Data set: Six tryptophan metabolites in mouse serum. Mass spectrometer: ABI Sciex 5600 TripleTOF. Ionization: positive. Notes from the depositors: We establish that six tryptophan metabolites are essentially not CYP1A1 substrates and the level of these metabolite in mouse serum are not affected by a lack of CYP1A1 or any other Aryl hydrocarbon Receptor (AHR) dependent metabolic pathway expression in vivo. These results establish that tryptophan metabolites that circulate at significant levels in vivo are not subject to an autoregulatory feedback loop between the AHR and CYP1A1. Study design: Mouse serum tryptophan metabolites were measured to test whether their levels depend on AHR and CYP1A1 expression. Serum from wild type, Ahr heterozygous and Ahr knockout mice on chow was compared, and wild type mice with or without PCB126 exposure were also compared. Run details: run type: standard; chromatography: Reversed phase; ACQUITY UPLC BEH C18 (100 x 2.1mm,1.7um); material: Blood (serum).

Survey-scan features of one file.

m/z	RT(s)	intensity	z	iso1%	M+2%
898.582	943	8.2e2	-	-	-
363.182	943	7.8e2	-	-	-
798.527	943	6.3e2	-	-	-
737.575	943	6.0e2	-	-	-
820.073	943	6.0e2	-	-	-
428.281	943	5.8e2	-	-	-
805.008	946	1.1e3	-	-	-
756.483	946	1.0e3	-	-	-
825.049	946	9.9e2	-	-	-
857.551	946	8.5e2	-	-	-
356.796	946	7.7e2	-	-	-
601.516	946	7.7e2	-	-	-
762.510	948	1.2e3	-	-	-
599.502	948	1.1e3	-	-	-
911.500	948	9.4e2	-	-	-
905.492	948	8.6e2	-	-	-
512.417	950	1.3e3	-	-	-
869.540	950	1.2e3	-	-	-
309.133	950	1.2e3	-	-	-
341.268	950	1.0e3	-	-	-
184.985	950	7.1e2	-	-	-
650.441	953	1.2e3	-	-	-
682.465	953	1.1e3	-	-	-
788.608	953	8.2e2	-	-	-
779.533	953	7.4e2	-	-	-
718.469	953	6.4e2	-	-	-
751.564	955	1.3e3	-	-	-
871.546	955	1.3e3	-	-	-
473.348	955	1.1e3	-	-	-
98.961	955	1.1e3	-	-	-
874.551	955	1.1e3	-	-	-
944.543	955	6.4e2	-	-	-
796.522	958	1.2e3	-	-	-
893.592	958	1.1e3	-	-	-
882.572	958	1.0e3	-	-	-
827.028	958	8.0e2	-	-	-
904.551	958	7.5e2	-	-	-
877.604	960	1.3e3	-	-	-
843.050	960	1.2e3	-	-	-
810.532	960	1.2e3	-	-	-
